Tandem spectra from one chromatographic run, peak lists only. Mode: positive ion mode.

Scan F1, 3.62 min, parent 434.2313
Mass | rel_int
86.1022 | 32
87.0606 | 15
102.0581 | 22
120.0841 | 22
129.1058 | 32
158.0952 | 21
159.0943 | 18
175.1202 | 36
184.0733 | 17
209.0927 | 21
215.1138 | 21
215.1367 | 28
217.0840 | 17
226.1192 | 37
232.1404 | 48
245.0820 | 21
345.2231 | 100
346.2281 | 20

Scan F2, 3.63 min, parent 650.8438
Mass | rel_int
136.0810 | 13
143.1214 | 25
171.1151 | 31
215.1368 | 14
230.0766 | 19
232.1406 | 26
244.1645 | 13
263.1397 | 12
345.2222 | 17
359.1223 | 17
387.2012 | 11
488.1639 | 18
493.1973 | 14
568.3495 | 19
639.3730 | 11
640.3758 | 13
648.3296 | 11
650.8473 | 100

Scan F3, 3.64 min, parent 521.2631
Mass | rel_int
86.1014 | 24
110.0743 | 25
118.0893 | 35
120.0821 | 29
129.1046 | 14
136.0784 | 20
159.0931 | 34
188.0714 | 76
201.1280 | 30
205.1005 | 32
215.1417 | 24
231.1699 | 100
244.0924 | 36
245.0825 | 16
259.1649 | 81
263.1402 | 89
264.1364 | 14
406.2317 | 34

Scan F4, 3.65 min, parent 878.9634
Mass | rel_int
147.1157 | 9
249.1592 | 7
260.1984 | 15
277.1568 | 9
374.2029 | 5
375.2185 | 7
487.2935 | 5
558.3278 | 8
585.3575 | 8
672.3866 | 10
740.8976 | 27
741.4020 | 22
741.8951 | 17
742.3941 | 5
870.4586 | 8
876.4667 | 5
877.4167 | 7
878.9664 | 100

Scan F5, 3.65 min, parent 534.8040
Mass | rel_int
86.1015 | 64
120.0861 | 32
171.1133 | 78
175.1205 | 34
197.1280 | 29
201.1238 | 44
215.1408 | 42
225.1199 | 33
229.1162 | 31
243.1343 | 33
263.1391 | 50
270.1085 | 43
271.1395 | 44
277.1191 | 59
284.1983 | 56
294.1443 | 50
393.2111 | 100
516.3083 | 39

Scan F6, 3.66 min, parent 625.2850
Mass | rel_int
120.0847 | 7
136.0786 | 6
156.0784 | 9
201.1228 | 5
213.1237 | 5
216.1013 | 5
229.1532 | 22
230.1157 | 4
235.1144 | 6
237.1248 | 23
245.1133 | 5
265.1162 | 21
270.1797 | 5
363.1753 | 6
622.0275 | 100
623.0302 | 31
623.3051 | 4
625.2855 | 7

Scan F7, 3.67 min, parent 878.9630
Mass | rel_int
147.1153 | 6
249.1573 | 6
259.2015 | 4
260.1959 | 14
277.1530 | 6
374.2020 | 4
375.2250 | 6
487.2913 | 5
558.3265 | 7
585.3616 | 6
672.3779 | 6
740.8929 | 40
741.3938 | 30
741.8908 | 15
742.4022 | 3
876.4289 | 4
877.4513 | 5
878.9671 | 100

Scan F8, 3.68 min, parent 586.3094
Mass | rel_int
129.1075 | 20
136.0785 | 64
147.1147 | 24
183.1520 | 47
185.1617 | 17
187.1490 | 16
199.1807 | 16
211.1439 | 32
213.1577 | 20
215.1418 | 19
229.1543 | 28
243.1107 | 17
249.1579 | 100
260.1970 | 37
277.1503 | 46
326.1691 | 34
375.2247 | 21
396.2234 | 17

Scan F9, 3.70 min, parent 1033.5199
Mass | rel_int
415.2159 | 10
435.1875 | 100
436.1961 | 21
437.1866 | 11
468.2448 | 9
486.2575 | 14
506.2268 | 25
507.2411 | 7
528.3005 | 28
529.3040 | 15
571.3393 | 10
581.3266 | 15
582.3253 | 7
599.3389 | 100
600.3425 | 28
619.3060 | 10
866.4623 | 7
1033.5203 | 53

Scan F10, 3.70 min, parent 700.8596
Mass | rel_int
136.0790 | 6
173.1293 | 3
183.1503 | 5
201.1221 | 6
211.1441 | 4
215.1408 | 4
228.1337 | 5
229.1550 | 100
230.1572 | 15
249.1575 | 7
277.1561 | 3
316.1866 | 13
471.2469 | 6
472.1999 | 4
487.2875 | 4
540.2670 | 3
558.3238 | 3
584.3286 | 4

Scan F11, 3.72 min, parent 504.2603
Mass | rel_int
120.0855 | 14
129.1036 | 8
132.1057 | 20
136.0772 | 14
155.0849 | 11
171.1155 | 7
175.1205 | 7
187.1080 | 12
195.0881 | 16
199.1802 | 10
203.1379 | 11
215.1404 | 8
226.1196 | 8
229.1542 | 100
243.1334 | 8
249.1603 | 9
263.1430 | 7
357.2129 | 16

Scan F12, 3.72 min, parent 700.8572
Mass | rel_int
129.1031 | 4
136.0798 | 5
183.1535 | 4
211.1439 | 5
219.1357 | 8
229.1551 | 100
230.1564 | 14
249.1600 | 7
277.1557 | 6
278.1536 | 4
316.1859 | 17
317.1873 | 5
357.2121 | 4
374.1999 | 6
470.2575 | 3
471.2366 | 4
487.2882 | 6
698.4081 | 4

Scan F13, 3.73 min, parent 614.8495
Mass | rel_int
120.0844 | 26
143.1197 | 12
173.1299 | 10
187.1121 | 13
187.1463 | 14
199.1821 | 12
201.1238 | 50
215.1380 | 20
217.1533 | 12
229.1191 | 45
229.1516 | 14
243.1346 | 19
244.1284 | 100
258.1415 | 11
261.1586 | 12
357.2144 | 14
387.1913 | 13
500.2641 | 11

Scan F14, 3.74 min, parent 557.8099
Mass | rel_int
86.1029 | 10
136.0790 | 12
171.1510 | 9
172.1159 | 15
173.1313 | 10
199.1814 | 9
201.0850 | 10
201.1240 | 12
215.1404 | 21
217.1365 | 100
218.1407 | 10
227.1773 | 17
229.1564 | 10
245.1298 | 36
316.1651 | 10
327.2033 | 21
486.2894 | 28
487.2921 | 10

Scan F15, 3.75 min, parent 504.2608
Mass | rel_int
86.1006 | 22
120.0847 | 32
129.1039 | 21
130.0687 | 14
136.0773 | 43
173.1315 | 14
183.1475 | 19
185.1684 | 17
187.1105 | 20
205.0998 | 15
213.1623 | 16
215.1420 | 24
229.1535 | 100
230.1557 | 19
243.1343 | 47
263.1402 | 32
277.1540 | 23
357.2068 | 33

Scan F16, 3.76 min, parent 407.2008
Mass | rel_int
86.1012 | 32
120.0838 | 100
121.0888 | 13
129.1059 | 25
136.0777 | 14
147.1113 | 12
169.1299 | 21
173.1287 | 33
175.1222 | 16
188.0734 | 19
197.1318 | 21
201.1198 | 16
207.1142 | 12
213.1605 | 45
235.1060 | 12
249.1209 | 16
277.1184 | 16
351.2012 | 22

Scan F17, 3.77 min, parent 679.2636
Mass | rel_int
114.0594 | 51
131.0820 | 21
147.1151 | 20
159.0786 | 23
159.0924 | 27
171.1133 | 18
183.0766 | 27
201.0887 | 79
219.1320 | 20
226.1167 | 23
234.1465 | 21
254.1124 | 34
274.1030 | 32
387.1491 | 21
548.2742 | 17
677.3015 | 18
677.3497 | 25
679.2694 | 100

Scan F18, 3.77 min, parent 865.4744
Mass | rel_int
171.1137 | 51
284.1943 | 63
314.2042 | 41
375.2250 | 42
424.2027 | 41
440.2435 | 40
443.2104 | 48
494.2759 | 40
529.2986 | 63
563.2755 | 48
658.3480 | 43
748.3345 | 46
861.4337 | 46
862.3939 | 67
862.5026 | 44
863.3954 | 100
863.4542 | 46
863.9266 | 53

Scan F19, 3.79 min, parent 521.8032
Mass | rel_int
120.0843 | 100
121.0889 | 19
143.1203 | 92
171.1142 | 91
172.1185 | 11
173.1288 | 13
185.0929 | 28
201.1257 | 13
217.1344 | 21
245.1283 | 19
270.1787 | 21
318.1810 | 24
329.1936 | 23
363.2173 | 59
363.7197 | 25
428.2586 | 45
436.7535 | 28
437.2538 | 12

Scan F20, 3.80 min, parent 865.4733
Mass | rel_int
187.1175 | 49
201.1193 | 37
229.1559 | 82
243.1368 | 39
263.1381 | 51
284.2011 | 48
285.1964 | 35
327.1669 | 35
366.1328 | 51
371.2234 | 47
458.2742 | 40
658.3421 | 50
733.3118 | 36
817.4383 | 35
862.3911 | 90
862.4534 | 100
863.3857 | 90
865.4705 | 86

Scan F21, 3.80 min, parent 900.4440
Mass | rel_int
182.0811 | 7
229.1551 | 100
230.1534 | 16
263.1358 | 6
279.1380 | 5
279.1792 | 6
304.1577 | 5
312.1817 | 5
373.2124 | 6
487.3293 | 5
521.8050 | 6
758.3543 | 5
860.4659 | 5
869.7053 | 5
897.4023 | 7
897.9657 | 6
898.3722 | 5
898.4423 | 11

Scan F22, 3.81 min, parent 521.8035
Mass | rel_int
120.0840 | 100
143.1209 | 74
157.0985 | 12
171.1142 | 66
173.1289 | 11
185.0935 | 18
217.1331 | 19
218.1021 | 14
245.1259 | 11
273.1585 | 12
298.1743 | 14
318.1803 | 12
329.1919 | 25
331.1861 | 16
363.2184 | 51
363.7200 | 18
428.2578 | 38
436.7513 | 17

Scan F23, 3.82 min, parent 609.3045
Mass | rel_int
120.0843 | 44
129.1044 | 25
156.0776 | 32
177.1050 | 40
180.1047 | 22
201.1245 | 40
205.0986 | 25
212.1016 | 27
215.1373 | 28
227.1740 | 21
229.1549 | 100
243.1367 | 41
263.1323 | 22
285.1525 | 32
342.1935 | 24
384.2243 | 26
442.2604 | 35
609.3000 | 22

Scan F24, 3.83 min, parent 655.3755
Mass | rel_int
86.1013 | 12
130.0528 | 17
136.0782 | 14
147.0791 | 81
199.1791 | 8
201.1241 | 11
212.1033 | 36
260.1593 | 37
296.1956 | 14
297.1934 | 9
314.2038 | 10
325.1873 | 25
385.2365 | 9
454.2299 | 19
471.2534 | 100
472.2569 | 23
513.3010 | 8
584.3366 | 21

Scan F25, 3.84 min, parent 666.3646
Mass | rel_int
86.1024 | 28
147.0792 | 100
173.1281 | 26
183.1144 | 23
201.1238 | 51
212.1045 | 20
215.1397 | 21
260.1602 | 37
296.1978 | 57
314.2045 | 27
322.1812 | 19
326.1710 | 31
344.1788 | 45
385.2433 | 35
443.2493 | 20
471.2540 | 79
493.2336 | 49
666.3680 | 44

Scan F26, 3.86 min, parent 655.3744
Mass | rel_int
130.0523 | 21
136.0782 | 40
147.0771 | 67
157.1369 | 19
187.1480 | 19
201.1232 | 40
212.1028 | 32
213.1167 | 25
243.1306 | 28
244.0944 | 19
244.1251 | 20
260.1600 | 35
260.1962 | 19
325.1875 | 26
471.2550 | 100
472.2577 | 20
584.3430 | 23
653.3412 | 22

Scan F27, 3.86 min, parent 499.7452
Mass | rel_int
86.1024 | 4
129.1053 | 3
136.0781 | 15
141.1051 | 4
147.1149 | 8
183.1161 | 4
201.1243 | 100
202.1281 | 11
217.0826 | 7
229.1172 | 14
229.1535 | 3
277.1532 | 3
278.1522 | 17
279.0954 | 5
380.1428 | 18
381.1459 | 4
391.2374 | 5
493.2285 | 7

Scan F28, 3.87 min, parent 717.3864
Mass | rel_int
101.0770 | 26
169.1340 | 28
171.1142 | 17
180.1037 | 14
185.0924 | 17
186.0935 | 14
197.1284 | 18
199.1847 | 17
201.1229 | 20
213.1601 | 14
215.1409 | 27
242.1539 | 13
248.1451 | 15
272.1591 | 68
298.1759 | 22
299.1706 | 100
419.2303 | 27
472.2797 | 14

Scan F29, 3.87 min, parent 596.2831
Mass | rel_int
86.1006 | 22
120.0847 | 28
136.0786 | 41
146.0679 | 21
159.0938 | 19
199.1779 | 24
201.1240 | 100
213.1267 | 20
215.1413 | 25
227.1754 | 24
229.1177 | 43
229.1535 | 25
242.1503 | 20
243.1285 | 18
245.1299 | 19
293.1324 | 20
536.2725 | 18
594.3621 | 34

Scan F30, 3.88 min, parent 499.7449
Mass | rel_int
86.1016 | 6
120.0852 | 5
130.0898 | 5
136.0785 | 17
141.1041 | 5
147.1154 | 10
156.1030 | 5
183.1145 | 6
184.1000 | 4
201.1240 | 100
202.1283 | 10
217.0840 | 10
229.1186 | 10
278.1535 | 20
279.0968 | 6
380.1462 | 17
391.2367 | 5
493.2309 | 5

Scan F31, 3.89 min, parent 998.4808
Mass | rel_int
201.1232 | 8
207.0642 | 6
235.1145 | 7
263.1373 | 8
274.1174 | 7
278.1509 | 7
385.1595 | 6
415.2322 | 8
477.2728 | 11
519.7461 | 6
528.2974 | 8
554.3074 | 9
635.3250 | 6
721.3301 | 7
766.4594 | 6
768.3406 | 6
970.8711 | 6
998.4943 | 100

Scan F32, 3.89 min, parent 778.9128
Mass | rel_int
201.1247 | 20
288.2023 | 28
298.1393 | 59
316.1517 | 57
385.1725 | 68
386.1664 | 18
403.1812 | 60
416.2590 | 36
480.2419 | 22
487.2967 | 27
498.2562 | 100
499.2576 | 50
516.2645 | 46
585.2844 | 31
586.2930 | 22
603.2983 | 89
604.3009 | 21
778.9214 | 66

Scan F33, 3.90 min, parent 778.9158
Mass | rel_int
175.1190 | 20
288.1540 | 23
288.2026 | 19
298.1368 | 45
316.1483 | 62
385.1716 | 64
403.1822 | 40
470.2643 | 18
480.2469 | 24
487.2986 | 24
488.2681 | 21
498.2549 | 100
499.2614 | 25
516.2678 | 41
585.2847 | 36
603.2985 | 61
604.2958 | 24
778.9196 | 30

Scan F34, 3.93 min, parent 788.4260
Mass | rel_int
180.1032 | 30
242.1522 | 69
245.1300 | 34
259.1764 | 21
272.1598 | 100
299.1690 | 21
342.2089 | 21
361.2177 | 18
370.2059 | 54
371.2079 | 21
406.2409 | 17
419.2238 | 50
467.2271 | 18
472.2587 | 29
489.2862 | 30
500.2484 | 23
517.2748 | 86
788.4277 | 37

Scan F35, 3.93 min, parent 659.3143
Mass | rel_int
86.1019 | 42
136.0786 | 96
147.1131 | 18
159.0888 | 14
185.1641 | 38
187.1054 | 13
201.1309 | 18
213.1571 | 25
215.1391 | 100
216.1010 | 13
229.1182 | 19
229.1572 | 41
230.1144 | 13
251.0996 | 16
261.1225 | 19
263.1365 | 18
357.1701 | 15
657.3475 | 15

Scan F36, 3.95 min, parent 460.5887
Mass | rel_int
120.0847 | 56
129.1044 | 26
159.1136 | 15
187.1092 | 14
207.1120 | 100
208.1146 | 10
215.1395 | 25
233.1636 | 12
235.1078 | 50
244.1334 | 25
244.1655 | 62
245.1734 | 12
249.1243 | 16
261.1588 | 11
277.1165 | 25
297.1582 | 12
343.2351 | 11
364.1486 | 24

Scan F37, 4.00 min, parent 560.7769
Mass | rel_int
185.1306 | 22
186.0889 | 31
187.1463 | 26
201.1260 | 37
223.1081 | 100
227.1749 | 34
229.1184 | 28
229.1582 | 35
233.1548 | 23
251.1002 | 42
263.1373 | 28
287.1350 | 29
314.1719 | 34
328.1828 | 25
380.1473 | 67
381.1487 | 26
398.1695 | 50
497.2302 | 29

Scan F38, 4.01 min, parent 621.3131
Mass | rel_int
86.1024 | 31
143.1196 | 15
159.0930 | 19
171.1150 | 15
180.1026 | 21
213.1621 | 26
218.1005 | 44
229.1558 | 32
263.1042 | 21
263.1354 | 70
286.1329 | 20
331.1861 | 58
339.1707 | 16
359.1813 | 100
360.1870 | 37
399.2257 | 16
506.2465 | 18
540.0068 | 20

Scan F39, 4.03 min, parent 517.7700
Mass | rel_int
86.1005 | 27
143.1193 | 34
171.1137 | 55
187.1446 | 31
199.1804 | 13
215.1394 | 90
216.1433 | 20
233.1489 | 100
234.1590 | 10
284.1959 | 59
285.1982 | 9
328.2222 | 13
346.2342 | 32
367.2315 | 12
385.2421 | 41
386.2449 | 11
498.3282 | 16
499.3282 | 10

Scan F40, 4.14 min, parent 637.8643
Mass | rel_int
86.1023 | 8
136.0779 | 6
171.1510 | 8
199.1455 | 12
199.1810 | 46
200.1854 | 7
213.1610 | 7
227.1758 | 100
228.1796 | 13
312.2279 | 6
326.2429 | 66
327.2460 | 9
362.2087 | 7
376.2224 | 5
397.3148 | 8
425.3120 | 21
588.3751 | 6
637.8671 | 6

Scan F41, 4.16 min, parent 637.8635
Mass | rel_int
171.1509 | 9
199.1449 | 9
199.1813 | 50
200.1848 | 7
213.1601 | 6
227.1755 | 100
228.1794 | 15
312.2275 | 7
326.2420 | 62
327.2452 | 12
344.1818 | 8
397.3152 | 8
425.3106 | 23
425.7142 | 8
426.3134 | 7
489.3022 | 7
588.3743 | 7
637.8666 | 7

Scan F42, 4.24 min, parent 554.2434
Mass | rel_int
120.0837 | 5
129.1054 | 3
136.0796 | 4
148.0088 | 4
152.0747 | 2
180.1040 | 4
185.1613 | 3
213.1543 | 3
215.1429 | 5
227.1732 | 4
476.2044 | 2
518.2171 | 11
519.2296 | 3
536.1782 | 3
536.2371 | 34
537.2349 | 13
538.2214 | 3
554.2434 | 100

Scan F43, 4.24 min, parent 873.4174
Mass | rel_int
136.0787 | 22
173.0948 | 14
185.1336 | 14
215.1362 | 67
388.0927 | 75
389.0958 | 18
462.2673 | 21
463.2710 | 13
473.1926 | 23
501.1795 | 74
502.1832 | 20
538.2863 | 25
572.2196 | 100
573.2147 | 21
573.2335 | 22
643.2573 | 84
644.2465 | 31
756.3391 | 18

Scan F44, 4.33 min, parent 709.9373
Mass | rel_int
186.1248 | 13
212.1055 | 9
214.1191 | 100
215.1327 | 10
244.1637 | 44
245.1678 | 13
299.2048 | 30
327.2018 | 65
328.2047 | 17
357.2554 | 10
462.2622 | 11
480.2733 | 9
538.2814 | 10
539.2415 | 9
539.2856 | 14
546.8393 | 10
556.2502 | 12
558.2421 | 10

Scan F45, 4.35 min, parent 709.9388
Mass | rel_int
86.1010 | 6
186.1257 | 5
212.1056 | 4
214.1185 | 100
215.1230 | 11
244.1659 | 26
299.2053 | 19
300.2057 | 5
327.2010 | 31
328.2039 | 7
357.2484 | 11
480.2765 | 10
538.2704 | 5
539.2421 | 5
546.8371 | 9
547.3389 | 6
558.2324 | 5
603.3819 | 5

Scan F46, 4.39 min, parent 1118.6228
Mass | rel_int
248.1262 | 4
326.2353 | 5
425.3121 | 7
489.3015 | 4
513.2601 | 3
531.2545 | 100
532.2559 | 35
533.2698 | 4
538.2806 | 3
560.2650 | 5
588.3671 | 9
589.3766 | 6
694.3198 | 14
695.3264 | 7
794.3884 | 4
871.5236 | 3
972.5645 | 4
1118.6272 | 36

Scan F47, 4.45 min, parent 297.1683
Mass | rel_int
95.0907 | 17
110.0641 | 22
124.0801 | 29
136.0772 | 18
164.0707 | 71
180.1048 | 22
181.1109 | 16
198.1133 | 16
211.1179 | 28
212.1318 | 42
218.0031 | 18
225.1443 | 20
269.1037 | 22
269.1357 | 17
271.1410 | 27
283.1429 | 30
284.1430 | 26
285.1582 | 100

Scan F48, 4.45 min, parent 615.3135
Mass | rel_int
190.0827 | 14
202.0854 | 44
281.1646 | 17
313.1519 | 20
315.1622 | 23
322.1600 | 15
325.1467 | 35
365.1492 | 100
366.1508 | 57
367.1617 | 22
368.1650 | 11
446.2406 | 11
490.2299 | 56
491.2381 | 51
492.2419 | 23
612.2933 | 13
613.2993 | 32
615.3117 | 63

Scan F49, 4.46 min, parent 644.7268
Mass | rel_int
86.1018 | 44
120.0842 | 19
147.1141 | 26
184.1117 | 19
201.1253 | 53
212.1027 | 75
229.1560 | 42
244.1659 | 100
286.1719 | 21
296.1935 | 47
314.2052 | 19
325.1832 | 59
357.2526 | 24
513.3036 | 18
552.2302 | 28
554.2468 | 54
627.3422 | 27
640.4518 | 24

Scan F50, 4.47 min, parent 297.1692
Mass | rel_int
86.1031 | 15
95.0921 | 15
110.0680 | 24
121.0907 | 15
124.0793 | 61
125.0818 | 29
126.0925 | 33
136.0777 | 34
164.0744 | 92
165.0742 | 16
199.9938 | 39
211.0783 | 15
270.1353 | 35
271.1432 | 54
272.1471 | 18
283.1487 | 23
285.1593 | 100
286.1612 | 18

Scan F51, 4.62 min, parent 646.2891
Mass | rel_int
129.1024 | 2
180.1010 | 2
181.1117 | 2
183.1152 | 2
201.0587 | 3
241.0762 | 2
337.2437 | 2
367.1177 | 4
462.2737 | 3
463.2682 | 2
536.2398 | 3
554.1810 | 2
554.2418 | 100
555.2496 | 14
556.2487 | 3
558.2375 | 2
572.2609 | 13

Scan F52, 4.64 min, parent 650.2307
Mass | rel_int
177.0577 | 2
201.0517 | 2
337.2529 | 2
367.1128 | 4
554.2435 | 100
555.2495 | 31
556.2485 | 9
557.2398 | 3
572.2517 | 13
573.2566 | 3

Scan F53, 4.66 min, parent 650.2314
Mass | rel_int
462.2646 | 3
536.2360 | 2
554.2446 | 100
555.2464 | 31
556.2413 | 12
557.2434 | 3
558.2375 | 3
572.2507 | 8

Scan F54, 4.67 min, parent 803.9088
Mass | rel_int
215.1069 | 10
337.2499 | 17
362.1706 | 18
462.2647 | 100
463.2766 | 20
480.2734 | 62
481.2804 | 14
498.2854 | 65
499.2996 | 20
516.2993 | 40
517.3014 | 16
518.2822 | 11
520.2620 | 9
533.3318 | 21
538.2815 | 72
539.2817 | 19
554.2466 | 20
560.2644 | 13

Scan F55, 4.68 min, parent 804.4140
Mass | rel_int
147.1150 | 10
229.1582 | 15
362.1744 | 16
462.2642 | 100
463.2754 | 26
480.2756 | 80
481.2871 | 18
498.2878 | 61
499.2875 | 17
516.2985 | 36
517.3027 | 14
520.2661 | 18
538.2805 | 80
539.2873 | 45
554.2459 | 28
555.2441 | 13
560.2568 | 27
804.4045 | 10

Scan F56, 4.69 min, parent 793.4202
Mass | rel_int
167.1204 | 8
337.2505 | 14
462.2624 | 100
463.2680 | 33
480.2742 | 52
481.2771 | 13
489.3088 | 8
498.2871 | 36
516.2948 | 20
520.2724 | 14
538.2787 | 80
539.2758 | 15
540.2874 | 9
554.2417 | 28
555.2457 | 9
557.2542 | 8
560.2574 | 11
561.2590 | 8

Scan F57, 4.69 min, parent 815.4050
Mass | rel_int
292.1245 | 8
462.2633 | 32
463.2604 | 14
480.2752 | 26
498.2852 | 29
499.2964 | 17
516.2919 | 16
517.2991 | 15
520.2816 | 14
522.2885 | 10
538.2822 | 100
538.3470 | 11
539.2854 | 36
540.2841 | 10
554.2423 | 28
555.2485 | 10
560.2501 | 14
767.8913 | 8

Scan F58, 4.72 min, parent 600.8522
Mass | rel_int
147.1154 | 22
185.1254 | 17
187.0742 | 25
244.0920 | 89
263.1388 | 26
270.1808 | 24
286.1393 | 19
311.1720 | 43
329.1794 | 48
330.1828 | 23
355.2363 | 21
357.1774 | 48
391.2367 | 24
428.2098 | 33
547.3350 | 31
548.3317 | 20
554.2463 | 100
555.2463 | 41

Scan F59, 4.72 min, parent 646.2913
Mass | rel_int
120.0855 | 5
136.0789 | 3
159.0958 | 3
177.0549 | 2
210.1183 | 3
227.1813 | 3
243.1723 | 3
271.1513 | 2
375.1948 | 2
382.2103 | 2
554.1744 | 2
554.2444 | 100
555.2524 | 17
556.2482 | 7
572.2611 | 11

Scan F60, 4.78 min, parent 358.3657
Mass | rel_int
102.0511 | 3
120.0910 | 3
145.1066 | 5
147.1188 | 4
163.1136 | 5
171.1195 | 4
173.0265 | 3
183.0057 | 4
184.2082 | 20
185.2077 | 5
188.1532 | 3
200.2023 | 5
202.2175 | 31
203.2243 | 7
228.0636 | 3
309.2277 | 3
337.0958 | 3
358.3654 | 100

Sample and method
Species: Mus musculus
Instrument: maXis 4G
Material: caecum
Treatment: PLT bile acid gavage
Extract: methanol-water (7:3)
Title: Bile acids gavage experiment
Accession: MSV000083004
